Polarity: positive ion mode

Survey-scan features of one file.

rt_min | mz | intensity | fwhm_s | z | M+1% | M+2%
10.29 | 353.247 | 7.6e2 | 8 | 1 | 26 | 5
10.29 | 694.343 | 3.8e2 | 9 | - | - | -
10.29 | 497.276 | 3.4e2 | 8 | 1 | 31 | 9
10.29 | 659.310 | 3.4e2 | 8 | 1 | 36 | 11
10.29 | 730.224 | 2.4e2 | 9 | 1 | 61 | 19
10.29 | 261.211 | 1.6e2 | 9 | - | - | -
10.29 | 335.241 | 1.6e2 | 8 | 1 | 21 | -
10.29 | 705.273 | 1.3e2 | 8 | 2 | 71 | -
10.29 | 677.321 | 1.2e2 | 7 | 1 | 38 | -
10.30 | 367.125 | 1.5e2 | 4 | - | - | -
10.36 | 404.314 | 1.1e2 | 13 | - | - | -
10.38 | 367.126 | 9.8e1 | 4 | - | - | -
10.38 | 701.294 | 9.9e1 | 3 | - | - | -
10.40 | 476.243 | 5.0e2 | 9 | 1 | 33 | 7
10.45 | 518.282 | 1.8e3 | 9 | 1 | 33 | -
10.47 | 520.244 | 3.3e2 | 7 | - | - | -
10.56 | 699.297 | 7.7e2 | 8 | 1 | 38 | 16
10.56 | 353.247 | 6.3e2 | 9 | 1 | 28 | -
10.56 | 694.343 | 3.5e2 | 9 | 1 | 43 | -
10.56 | 730.224 | 2.2e2 | 10 | 1 | 49 | 21
10.56 | 367.127 | 1.0e2 | 2 | 2 | 41 | -
10.57 | 261.212 | 1.3e2 | 6 | 1 | 21 | -
10.59 | 335.241 | 1.8e2 | 9 | 1 | 31 | -
10.65 | 476.243 | 5.1e2 | 9 | 1 | 26 | -
10.70 | 518.284 | 1.1e3 | 9 | 1 | 31 | 7
10.94 | 277.201 | 6.9e2 | 8 | - | - | -
10.94 | 278.208 | 1.7e2 | 6 | - | - | -
11.04 | 278.206 | 1.2e2 | 3 | 1 | 17 | -
11.11 | 505.214 | 3.2e2 | 4 | - | - | -
11.11 | 527.198 | 2.4e2 | 9 | 1 | 29 | 13
11.11 | 1009.406 | 1.4e2 | 8 | 1 | 61 | -
11.11 | 469.199 | 1.1e2 | 6 | 1 | 37 | -
11.12 | 487.212 | 2.4e2 | 9 | 1 | 29 | -
11.13 | 505.219 | 3.0e2 | 5 | - | - | -
11.14 | 333.221 | 9.6e2 | 9 | 1 | 29 | -
11.18 | 982.453 | 1.9e2 | 4 | 1 | 42 | -
11.19 | 478.254 | 1.8e3 | 9 | 1 | 31 | 7
11.19 | 337.256 | 1.8e2 | 7 | 1 | 22 | -
11.24 | 521.299 | 1.7e3 | 8 | 1 | 22 | -
11.24 | 542.279 | 2.2e2 | 5 | 1 | 32 | -
11.24 | 1039.577 | 9.4e1 | 3 | 1 | 61 | -
11.25 | 452.210 | 1.3e2 | 9 | - | - | -
11.28 | 635.146 | 9.9e1 | 7 | - | - | -
11.29 | 579.237 | 4.4e2 | 9 | 1 | 31 | -
11.29 | 561.230 | 9.3e1 | 6 | 1 | 40 | -
11.32 | 497.273 | 1.8e2 | 3 | 1 | 29 | -
11.32 | 1051.516 | 1.2e2 | 4 | 1 | 53 | -
11.32 | 532.307 | 1.1e2 | 7 | - | - | -
11.32 | 546.318 | 1.1e2 | 5 | - | - | -
11.33 | 353.249 | 4.6e2 | 8 | 1 | 26 | 9
11.33 | 537.262 | 3.6e2 | 10 | - | - | -
11.33 | 261.212 | 1.1e2 | 8 | - | - | -
11.36 | 522.245 | 6.4e2 | 8 | 1 | 28 | 6
11.42 | 497.273 | 1.2e2 | 4 | - | - | -
11.45 | 478.253 | 2.1e3 | 7 | 1 | 30 | -
11.45 | 982.442 | 1.1e2 | 3 | - | - | -
11.46 | 333.227 | 2.0e2 | 9 | - | - | -
11.47 | 487.210 | 3.5e2 | 8 | 1 | 27 | -
11.47 | 527.202 | 1.2e2 | 9 | - | - | -
11.47 | 984.463 | 1.1e2 | 9 | - | - | -
11.48 | 529.213 | 1.1e2 | 5 | - | - | -
11.48 | 469.199 | 2.0e2 | 5 | - | - | -
11.49 | 507.235 | 1.7e2 | 9 | - | - | -
11.49 | 336.243 | 1.6e2 | 8 | - | - | -
11.50 | 520.293 | 3.7e3 | 8 | 1 | 38 | 10
11.50 | 489.224 | 1.2e2 | 7 | 1 | 26 | -
11.50 | 452.212 | 1.0e2 | 6 | - | - | -
11.51 | 542.278 | 1.9e2 | 5 | 1 | 32 | -
11.52 | 335.238 | 6.0e2 | 9 | - | - | -
11.57 | 539.251 | 9.1e1 | 7 | - | - | -
11.57 | 542.267 | 8.9e1 | 3 | - | - | -
11.58 | 353.246 | 8.5e2 | 8 | 1 | 26 | 5
11.58 | 537.261 | 7.8e2 | 8 | 1 | 29 | -
11.58 | 1051.518 | 3.5e2 | 3 | 1 | 68 | 27
11.58 | 546.321 | 1.4e2 | 6 | - | - | -
11.58 | 532.308 | 1.9e2 | 9 | 1 | 38 | -
11.58 | 560.334 | 1.6e2 | 7 | - | - | -
11.65 | 579.249 | 1.6e2 | 8 | - | - | -
11.66 | 261.212 | 1.2e2 | 4 | - | - | -
11.68 | 597.258 | 1.9e2 | 9 | 1 | 29 | -
11.70 | 337.257 | 2.9e2 | 8 | 1 | 25 | -
11.75 | 279.217 | 4.0e2 | 7 | - | - | -
11.75 | 280.225 | 9.2e1 | 6 | - | - | -
11.77 | 522.241 | 2.0e2 | 9 | 1 | 30 | -
11.85 | 496.305 | 2.1e2 | 7 | - | - | -
11.88 | 489.225 | 1.2e2 | 8 | - | - | -
11.92 | 335.240 | 2.7e2 | 9 | - | - | -
12.10 | 454.259 | 9.7e2 | 7 | 1 | 28 | -
12.13 | 277.171 | 1.2e2 | 6 | - | - | -
12.16 | 496.297 | 2.7e3 | 7 | 1 | 33 | -
12.17 | 518.282 | 1.1e2 | 3 | - | - | -
12.18 | 480.275 | 8.8e1 | 6 | 1 | 35 | -
12.19 | 579.246 | 1.1e2 | 8 | - | - | -
12.24 | 522.314 | 1.1e3 | 6 | 1 | 34 | 7
12.39 | 335.242 | 1.1e2 | 10 | 1 | 28 | -
12.47 | 480.276 | 1.3e2 | 4 | - | - | -
12.52 | 522.316 | 8.0e2 | 6 | 1 | 30 | 7
12.91 | 337.254 | 4.7e2 | 9 | - | - | -
12.94 | 509.248 | 1.4e2 | 10 | - | - | -
12.94 | 531.228 | 1.2e2 | 4 | 1 | 30 | -
12.99 | 747.365 | 1.2e2 | 5 | - | - | -
13.00 | 545.340 | 1.2e2 | 5 | - | - | -
13.01 | 895.419 | 3.0e2 | 5 | - | - | -
13.01 | 873.440 | 2.0e2 | 5 | 1 | 50 | 19
13.01 | 549.369 | 1.7e2 | 8 | - | - | -
13.01 | 465.183 | 1.3e2 | 4 | 2 | 53 | -
13.01 | 531.364 | 2.8e2 | 5 | - | - | -
13.01 | 711.408 | 1.9e2 | 5 | 1 | 51 | 18
13.01 | 890.468 | 1.4e2 | 5 | 1 | 50 | 15
13.02 | 659.309 | 1.2e2 | 4 | - | - | -
13.10 | 545.341 | 1.7e2 | 4 | 1 | 44 | -
13.10 | 747.367 | 9.8e1 | 5 | 1 | 47 | 30
13.12 | 532.371 | 9.6e1 | 5 | - | - | -
13.15 | 353.250 | 1.1e2 | 5 | 1 | 36 | -
13.22 | 337.254 | 5.2e2 | 10 | 1 | 28 | -
13.23 | 491.137 | 1.0e2 | 10 | - | - | -
13.23 | 457.201 | 1.3e2 | 11 | - | - | -
13.23 | 435.223 | 1.3e2 | 11 | 1 | 29 | -
13.50 | 540.152 | 9.6e1 | 10 | - | - | -
13.50 | 270.081 | 1.3e2 | 5 | - | - | -
13.51 | 506.217 | 1.5e2 | 7 | - | - | -
13.52 | 465.227 | 7.2e2 | 11 | 1 | 28 | 7
13.52 | 539.150 | 2.5e2 | 14 | - | - | -
13.52 | 290.595 | 9.0e1 | 14 | - | - | -
13.53 | 965.447 | 6.6e2 | 8 | 1 | 49 | -
13.53 | 447.219 | 5.8e2 | 12 | 1 | 28 | -
13.53 | 312.245 | 4.6e2 | 11 | - | - | -
13.53 | 483.238 | 3.1e2 | 11 | 1 | 29 | -
13.53 | 893.405 | 1.6e2 | 7 | - | - | -
13.53 | 302.963 | 1.3e2 | 14 | - | - | -
13.53 | 270.086 | 1.3e2 | 8 | - | - | -
13.53 | 541.145 | 1.1e2 | 13 | - | - | -
13.53 | 711.151 | 1.1e2 | 8 | - | - | -
13.53 | 337.260 | 9.8e1 | 5 | - | - | -
13.54 | 311.235 | 1.5e3 | 11 | - | - | -
13.54 | 505.217 | 5.5e2 | 12 | - | - | -
13.54 | 987.427 | 1.9e2 | 9 | 1 | 54 | 21
13.54 | 1021.359 | 1.7e2 | 9 | 1 | 52 | 49
13.54 | 313.243 | 8.9e1 | 4 | - | - | -
13.55 | 511.188 | 1.1e2 | 11 | 2 | 46 | -
13.60 | 270.082 | 1.3e2 | 7 | - | - | -
13.60 | 506.219 | 9.9e1 | 6 | - | - | -
13.66 | 337.256 | 8.9e1 | 6 | - | - | -
13.69 | 465.231 | 1.6e2 | 4 | - | - | -
13.75 | 336.306 | 1.5e2 | 8 | - | - | -
13.79 | 524.332 | 2.1e2 | 5 | - | - | -
14.07 | 337.257 | 1.5e2 | 4 | - | - | -
14.07 | 355.264 | 1.1e2 | 3 | 1 | 28 | -
14.08 | 263.226 | 1.7e2 | 4 | 1 | 18 | -
14.13 | 352.302 | 2.4e2 | 5 | 1 | 27 | -
14.14 | 374.280 | 1.8e2 | 5 | 1 | 28 | -
14.15 | 279.213 | 9.8e2 | 3 | - | - | -
14.15 | 335.133 | 4.1e2 | 3 | 1 | 22 | 43
14.15 | 280.224 | 2.8e2 | 4 | - | - | -
14.15 | 261.209 | 9.1e1 | 4 | - | - | -
14.22 | 733.386 | 2.1e3 | 6 | 1 | 42 | 13
14.22 | 531.362 | 1.3e3 | 7 | 1 | 38 | 9
14.22 | 711.408 | 8.5e2 | 6 | 1 | 41 | -
14.22 | 549.373 | 6.2e2 | 7 | 1 | 43 | -
14.22 | 532.367 | 5.4e2 | 8 | 1 | 21 | -
14.22 | 728.434 | 2.9e2 | 7 | 1 | 49 | 19
14.22 | 497.275 | 2.9e2 | 5 | 1 | 35 | -
14.22 | 739.362 | 2.7e2 | 4 | 2 | 77 | -
14.22 | 756.458 | 2.1e2 | 4 | 1 | 42 | -
14.22 | 742.443 | 1.9e2 | 5 | 1 | 37 | -
14.22 | 271.075 | 1.3e2 | 3 | - | - | -
14.22 | 693.398 | 1.3e2 | 6 | 1 | 50 | -
14.22 | 707.341 | 8.9e1 | 6 | 1 | 46 | -
14.22 | 384.172 | 2.5e2 | 5 | 2 | 47 | -
14.22 | 335.242 | 2.0e2 | 6 | - | - | -
14.22 | 385.169 | 1.5e2 | 7 | 2 | 45 | -
14.22 | 813.319 | 1.2e2 | 6 | - | - | -
14.27 | 739.856 | 1.3e2 | 4 | 2 | 87 | -
14.28 | 271.180 | 1.1e2 | 7 | 1 | 24 | -
14.28 | 533.371 | 9.4e1 | 3 | - | - | -
14.28 | 337.255 | 9.0e1 | 9 | - | - | -
14.28 | 433.214 | 8.9e1 | 5 | - | - | -
14.29 | 615.352 | 1.1e2 | 5 | - | - | -
14.29 | 263.228 | 9.2e1 | 4 | - | - | -
14.30 | 600.366 | 8.0e2 | 3 | 1 | 51 | 15
14.30 | 599.360 | 2.9e2 | 4 | - | - | -
14.30 | 633.362 | 2.7e2 | 4 | 1 | 40 | -
14.30 | 616.364 | 1.8e2 | 4 | - | - | -
14.31 | 617.370 | 2.5e2 | 4 | 1 | 51 | -
14.32 | 615.360 | 1.0e2 | 4 | - | - | -
14.55 | 448.224 | 2.0e2 | 14 | - | - | -
14.56 | 965.457 | 1.2e2 | 7 | 1 | 49 | -
14.57 | 465.228 | 8.2e2 | 17 | 1 | 28 | -
14.57 | 506.224 | 1.1e2 | 18 | - | - | -
14.58 | 539.152 | 2.4e2 | 17 | - | - | -
14.59 | 311.243 | 2.6e2 | 17 | 1 | 27 | -
14.60 | 447.219 | 8.0e2 | 16 | - | - | -
14.60 | 505.217 | 4.2e2 | 18 | - | - | -
14.60 | 270.084 | 1.5e2 | 15 | - | - | -
14.60 | 965.442 | 9.6e1 | 6 | - | - | -
14.63 | 256.253 | 3.6e2 | 5 | 1 | 21 | -
14.66 | 637.254 | 9.7e2 | 3 | 1 | 38 | 11
14.66 | 659.233 | 2.3e2 | 3 | 1 | 40 | -
14.66 | 654.281 | 1.7e2 | 4 | - | - | -
14.66 | 682.304 | 1.2e2 | 3 | 1 | 41 | -
14.66 | 737.311 | 1.0e2 | 2 | - | - | -
14.67 | 731.373 | 3.8e2 | 5 | 1 | 40 | 16
14.68 | 529.351 | 1.7e2 | 6 | 1 | 41 | -
14.68 | 726.414 | 1.0e2 | 4 | 1 | 46 | -
14.81 | 873.431 | 1.2e2 | 5 | 1 | 49 | -
14.84 | 467.248 | 1.2e2 | 3 | - | - | -
14.87 | 313.256 | 5.8e2 | 26 | - | - | -
14.87 | 282.265 | 3.9e2 | 4 | 1 | 27 | -
14.87 | 541.159 | 2.0e2 | 15 | - | - | -
14.87 | 449.234 | 9.8e1 | 19 | - | - | -
14.91 | 467.246 | 1.3e2 | 14 | 1 | 32 | -
14.93 | 485.252 | 1.1e2 | 14 | - | - | -
14.93 | 541.166 | 2.2e2 | 25 | - | - | -
14.95 | 302.963 | 9.9e1 | 8 | - | - | -
14.97 | 354.316 | 1.9e2 | 7 | 1 | 23 | -
14.98 | 507.232 | 5.8e2 | 28 | 1 | 27 | -
14.98 | 376.297 | 1.9e2 | 6 | - | - | -
14.98 | 543.164 | 9.8e1 | 13 | - | - | -
14.99 | 337.149 | 3.3e2 | 4 | 1 | 24 | 40
14.99 | 314.262 | 1.4e2 | 22 | - | - | -
14.99 | 263.226 | 9.1e1 | 4 | - | - | -
15.00 | 485.258 | 1.1e2 | 8 | - | - | -
15.01 | 736.412 | 1.3e2 | 8 | - | - | -
15.09 | 141.985 | 9.9e1 | 6 | - | - | -
15.09 | 113.018 | 9.5e1 | 41 | - | - | -
15.10 | 308.280 | 1.3e2 | 5 | - | - | -
15.11 | 143.962 | 1.2e2 | 34 | - | - | -
15.12 | 111.524 | 1.5e2 | 45 | - | - | -
15.20 | 112.017 | 4.5e2 | 52 | - | - | -
15.22 | 111.019 | 8.2e2 | 58 | - | - | -
15.22 | 139.989 | 2.1e2 | 44 | - | - | -
15.23 | 591.212 | 1.4e2 | 5 | - | - | -
15.24 | 112.520 | 9.5e1 | 43 | - | - | -
15.26 | 589.196 | 1.4e2 | 5 | 1 | 41 | -
15.30 | 184.982 | 1.2e2 | 62 | - | - | -
15.31 | 593.226 | 2.2e3 | 4 | 1 | 42 | 10
15.31 | 559.090 | 2.0e2 | 3 | 1 | 49 | -
15.31 | 141.983 | 1.1e2 | 38 | - | - | -
15.31 | 615.208 | 1.0e2 | 3 | - | - | -
15.31 | 371.082 | 8.9e1 | 3 | 1 | 32 | 25
15.35 | 100.512 | 2.2e2 | 44 | - | - | -
15.42 | 334.291 | 1.1e2 | 3 | - | - | -
15.57 | 507.240 | 9.9e1 | 6 | - | - | -
15.68 | 571.357 | 1.2e2 | 3 | 1 | 34 | -
15.69 | 365.249 | 9.5e1 | 6 | - | - | -
15.79 | 395.196 | 3.0e2 | 4 | - | - | -
15.79 | 397.192 | 1.4e2 | 4 | - | - | -
15.82 | 552.507 | 9.1e1 | 25 | - | - | -
15.83 | 578.518 | 9.4e1 | 13 | - | - | -
15.85 | 711.409 | 1.4e2 | 3 | 1 | 50 | -
15.86 | 592.532 | 9.0e1 | 23 | - | - | -
15.86 | 564.505 | 9.4e1 | 18 | - | - | -
15.88 | 101.075 | 9.4e1 | 43 | - | - | -
15.93 | 580.535 | 8.9e1 | 28 | - | - | -
15.96 | 284.278 | 8.9e2 | 3 | - | - | -
15.96 | 285.285 | 2.3e2 | 4 | 1 | 20 | -
15.97 | 566.520 | 1.1e2 | 37 | - | - | -
15.98 | 600.369 | 1.0e2 | 4 | 1 | 59 | -
15.98 | 634.575 | 9.3e1 | 17 | - | - | -
15.99 | 617.372 | 9.5e1 | 4 | - | - | -
16.00 | 599.367 | 1.4e2 | 2 | - | - | -
16.02 | 250.169 | 1.1e2 | 3 | - | - | -
16.02 | 367.261 | 6.8e2 | 3 | 1 | 29 | -
16.02 | 293.270 | 2.3e2 | 4 | 1 | 26 | -
16.02 | 349.258 | 1.6e2 | 4 | - | - | -
16.02 | 620.565 | 1.2e2 | 4 | - | - | -
16.03 | 311.293 | 1.3e3 | 6 | 1 | 20 | -
16.03 | 222.142 | 9.2e1 | 5 | - | - | -
16.08 | 620.557 | 9.4e1 | 5 | - | - | -
16.09 | 578.515 | 9.0e1 | 7 | - | - | -
16.11 | 608.566 | 9.0e1 | 6 | - | - | -
16.13 | 606.548 | 9.4e1 | 33 | - | - | -
16.13 | 578.520 | 9.1e1 | 26 | - | - | -
16.18 | 336.301 | 1.3e3 | 2 | - | - | -
16.18 | 337.313 | 4.2e2 | 4 | 1 | 25 | -
16.18 | 319.283 | 3.9e2 | 3 | - | - | -
16.18 | 290.196 | 1.1e2 | 3 | - | - | -
16.18 | 634.573 | 9.3e1 | 24 | - | - | -
16.19 | 592.534 | 9.1e1 | 14 | 1 | 59 | -
16.19 | 290.199 | 9.5e1 | 5 | - | - | -
16.23 | 580.534 | 9.4e1 | 52 | - | - | -
16.26 | 592.527 | 1.1e2 | 13 | - | - | -
16.30 | 592.534 | 9.3e1 | 46 | - | - | -
16.39 | 620.562 | 9.2e1 | 22 | - | - | -
16.40 | 608.567 | 9.5e1 | 12 | - | - | -
16.41 | 610.133 | 1.2e2 | 10 | - | - | -
16.51 | 101.075 | 1.5e2 | 67 | - | - | -
16.52 | 324.310 | 1.8e2 | 4 | - | - | -
16.61 | 594.552 | 9.7e1 | 10 | - | - | -
16.65 | 413.237 | 1.3e3 | 4 | 1 | 31 | -
16.66 | 391.260 | 5.7e2 | 3 | 1 | 30 | -
16.66 | 803.473 | 2.6e2 | 4 | 1 | 62 | 20
16.66 | 149.024 | 1.6e2 | 3 | - | - | -
16.68 | 393.273 | 3.0e2 | 4 | - | - | -
16.76 | 606.551 | 9.3e1 | 7 | - | - | -
16.89 | 620.555 | 9.3e1 | 8 | - | - | -
16.94 | 622.579 | 9.1e1 | 8 | - | - | -
16.95 | 594.540 | 9.8e1 | 5 | - | - | -
16.99 | 251.174 | 9.5e1 | 5 | - | - | -
17.00 | 675.619 | 4.6e3 | 3 | 1 | 49 | 15
17.00 | 338.858 | 1.9e3 | 4 | - | - | -
17.00 | 340.360 | 1.3e3 | 2 | - | - | -
17.00 | 339.114 | 1.2e3 | 3 | - | - | -
17.00 | 340.010 | 1.0e3 | 3 | - | - | -
17.00 | 338.756 | 9.2e2 | 3 | - | - | -
17.00 | 321.296 | 8.7e2 | 4 | - | - | -
17.00 | 339.862 | 7.7e2 | 2 | - | - | -
17.00 | 340.762 | 7.1e2 | 3 | - | - | -
17.00 | 406.300 | 6.0e2 | 4 | 1 | 28 | 11
17.00 | 339.634 | 5.7e2 | 3 | - | - | -
17.00 | 340.148 | 4.4e2 | 3 | - | - | -
17.00 | 341.282 | 3.7e2 | 2 | - | - | -
17.00 | 340.255 | 3.6e2 | 3 | - | - | -
17.00 | 341.141 | 3.4e2 | 3 | - | - | -
17.00 | 340.907 | 3.3e2 | 3 | - | - | -
17.00 | 338.989 | 2.7e2 | 2 | - | - | -
17.00 | 322.304 | 2.6e2 | 4 | - | - | -
17.00 | 228.189 | 2.4e2 | 4 | - | - | -
17.00 | 339.774 | 2.4e2 | 3 | - | - | -
17.00 | 339.495 | 2.1e2 | 4 | - | - | -
17.00 | 697.599 | 2.0e2 | 5 | 1 | 62 | 22
17.00 | 340.518 | 1.9e2 | 2 | - | - | -
17.00 | 303.293 | 1.1e2 | 4 | - | - | -
17.00 | 374.284 | 1.1e2 | 4 | 1 | 21 | -
17.01 | 360.305 | 1.9e2 | 5 | - | - | -
17.01 | 284.172 | 9.4e1 | 4 | - | - | -
17.01 | 959.482 | 3.1e2 | 7 | 1 | 50 | 21
17.01 | 266.162 | 2.7e2 | 5 | - | - | -
17.02 | 250.167 | 5.0e2 | 6 | - | - | -
17.02 | 312.309 | 4.7e2 | 4 | 1 | 30 | -
17.06 | 594.542 | 1.0e2 | 6 | - | - | -
17.07 | 622.576 | 1.2e2 | 10 | 1 | 53 | -
17.09 | 419.291 | 1.9e2 | 6 | 1 | 32 | -
17.10 | 763.457 | 1.8e2 | 6 | - | - | -
17.10 | 663.403 | 1.6e2 | 6 | 1 | 68 | 19
17.10 | 442.272 | 1.0e2 | 7 | - | - | -
17.10 | 742.430 | 1.0e2 | 6 | 1 | 57 | -
17.11 | 750.458 | 7.2e2 | 6 | 1 | 49 | 14
17.11 | 685.381 | 4.0e2 | 6 | 1 | 47 | -
17.11 | 764.469 | 3.7e2 | 6 | 1 | 43 | -
17.12 | 708.457 | 1.6e2 | 5 | 1 | 54 | -
17.15 | 632.559 | 1.0e2 | 26 | - | - | -
17.16 | 582.552 | 9.9e1 | 4 | - | - | -
17.17 | 646.575 | 1.1e2 | 11 | - | - | -
17.17 | 666.608 | 1.1e2 | 7 | - | - | -
17.17 | 582.544 | 8.9e1 | 11 | - | - | -
17.17 | 566.520 | 1.1e2 | 11 | - | - | -
17.17 | 634.571 | 1.1e2 | 12 | - | - | -
17.17 | 648.582 | 1.1e2 | 35 | - | - | -
17.17 | 604.533 | 9.6e1 | 12 | - | - | -
17.17 | 664.607 | 9.2e1 | 4 | - | - | -
17.18 | 594.539 | 1.2e2 | 5 | - | - | -
17.18 | 662.595 | 9.7e1 | 6 | - | - | -
17.19 | 441.269 | 3.1e2 | 15 | - | - | -
17.19 | 592.535 | 1.0e2 | 13 | - | - | -
17.20 | 624.582 | 9.1e1 | 8 | 1 | 40 | -
17.21 | 622.569 | 1.2e2 | 8 | - | - | -
17.21 | 618.544 | 1.1e2 | 34 | - | - | -
17.21 | 596.557 | 1.0e2 | 28 | - | - | -
17.21 | 590.517 | 1.0e2 | 15 | - | - | -
17.21 | 604.525 | 9.4e1 | 13 | - | - | -
17.21 | 421.302 | 8.9e1 | 13 | - | - | -
17.22 | 594.549 | 1.3e2 | 31 | - | - | -
17.22 | 608.558 | 1.2e2 | 46 | - | - | -
17.22 | 634.574 | 1.2e2 | 8 | - | - | -
17.23 | 646.567 | 9.4e1 | 8 | - | - | -
17.24 | 596.565 | 1.0e2 | 6 | - | - | -
17.25 | 592.528 | 1.1e2 | 21 | - | - | -
17.28 | 578.519 | 1.2e2 | 22 | - | - | -
17.32 | 621.386 | 4.1e2 | 15 | 1 | 41 | 12
17.35 | 662.591 | 1.0e2 | 11 | - | - | -
17.35 | 646.562 | 9.8e1 | 2 | - | - | -
17.36 | 624.580 | 9.8e1 | 6 | - | - | -
17.37 | 604.528 | 9.7e1 | 4 | - | - | -
17.38 | 650.594 | 1.0e2 | 43 | - | - | -
17.39 | 634.570 | 1.2e2 | 26 | - | - | -
17.39 | 566.522 | 9.7e1 | 18 | - | - | -
17.43 | 622.389 | 1.3e2 | 9 | - | - | -
17.44 | 797.445 | 1.0e3 | 2 | 1 | 57 | 17
17.44 | 771.402 | 1.3e2 | 4 | - | - | -
17.44 | 792.498 | 1.1e2 | 3 | - | - | -
17.44 | 604.534 | 9.8e1 | 7 | - | - | -
17.44 | 731.369 | 9.3e1 | 4 | 1 | 43 | -
17.45 | 821.468 | 2.5e2 | 14 | 1 | 50 | -
17.45 | 636.584 | 1.1e2 | 38 | - | - | -
17.45 | 678.615 | 9.2e1 | 6 | - | - | -
17.46 | 664.612 | 9.6e1 | 9 | - | - | -
17.49 | 606.543 | 1.2e2 | 27 | - | - | -
17.49 | 632.550 | 1.0e2 | 6 | - | - | -
17.49 | 582.547 | 9.0e1 | 17 | - | - | -
17.50 | 622.572 | 1.2e2 | 16 | - | - | -
17.50 | 646.566 | 1.0e2 | 21 | - | - | -
17.50 | 596.560 | 9.7e1 | 9 | - | - | -
17.51 | 610.573 | 9.6e1 | 16 | - | - | -
17.51 | 638.589 | 8.9e1 | 7 | - | - | -
17.52 | 620.559 | 1.2e2 | 47 | - | - | -
17.53 | 604.525 | 9.9e1 | 9 | - | - | -
17.54 | 594.542 | 1.2e2 | 17 | - | - | -
17.54 | 564.504 | 9.5e1 | 45 | - | - | -
17.56 | 578.514 | 9.1e1 | 8 | - | - | -
